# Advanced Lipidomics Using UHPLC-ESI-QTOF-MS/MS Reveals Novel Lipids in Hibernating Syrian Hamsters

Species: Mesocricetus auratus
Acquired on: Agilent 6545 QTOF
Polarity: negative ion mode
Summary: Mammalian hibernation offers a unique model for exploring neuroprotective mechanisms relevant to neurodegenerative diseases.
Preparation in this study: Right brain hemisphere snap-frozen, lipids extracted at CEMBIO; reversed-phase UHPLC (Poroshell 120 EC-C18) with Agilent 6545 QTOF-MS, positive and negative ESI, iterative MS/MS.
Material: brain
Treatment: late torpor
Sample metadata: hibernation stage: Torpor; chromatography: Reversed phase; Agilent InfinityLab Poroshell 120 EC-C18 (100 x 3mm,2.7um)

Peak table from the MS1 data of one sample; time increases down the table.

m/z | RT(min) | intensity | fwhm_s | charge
182.970 | 10.47 | 1.2e3 | 42 | -
101.002 | 10.47 | 7.3e2 | 24 | -
511.016 | 10.48 | 2.5e3 | 60 | -
345.014 | 10.48 | 1.1e3 | 50 | -
149.978 | 10.51 | 2.0e3 | 89 | -
170.832 | 10.51 | 1.7e3 | 26 | -
1044.623 | 10.51 | 8.8e2 | 11 | -
789.571 | 10.52 | 3.6e3 | 9 | 1
282.950 | 10.52 | 6.5e2 | 6 | -
551.011 | 10.53 | 1.1e3 | 53 | -
168.835 | 10.53 | 1.1e3 | 31 | -
962.621 | 10.53 | 2.6e3 | 10 | 1
865.580 | 10.53 | 1.1e3 | 8 | -
800.624 | 10.54 | 9.3e2 | 8 | -
471.001 | 10.54 | 7.3e2 | 31 | -
808.629 | 10.55 | 7.8e2 | 13 | -
102.973 | 10.55 | 6.7e2 | 3 | -
883.623 | 10.56 | 2.1e3 | 10 | -
593.019 | 10.57 | 2.0e3 | 59 | -
188.959 | 10.58 | 9.2e2 | 5 | -
866.582 | 10.58 | 6.5e2 | 10 | -
633.012 | 10.58 | 7.4e2 | 32 | -
492.970 | 10.58 | 7.1e2 | 41 | -
988.633 | 10.59 | 8.5e2 | 11 | 1
409.404 | 10.60 | 2.8e3 | 37 | -
410.407 | 10.60 | 1.3e3 | 23 | -
306.995 | 10.60 | 8.6e2 | 34 | -
146.967 | 10.61 | 1.8e3 | 36 | -
427.017 | 10.61 | 1.2e3 | 62 | -
172.829 | 10.63 | 1.4e3 | 32 | -
514.323 | 10.63 | 7.1e2 | 34 | -
637.559 | 10.64 | 1.7e3 | 10 | -
675.021 | 10.65 | 1.2e3 | 32 | -
1006.009 | 10.66 | 1.3e3 | 53 | 1
639.530 | 10.67 | 8.7e2 | 13 | 1
636.556 | 10.68 | 2.5e3 | 12 | -
439.320 | 10.68 | 1.0e3 | 26 | -
476.989 | 10.68 | 6.6e2 | 37 | -
833.609 | 10.69 | 1.5e3 | 18 | 1
914.611 | 10.69 | 9.4e2 | 12 | -
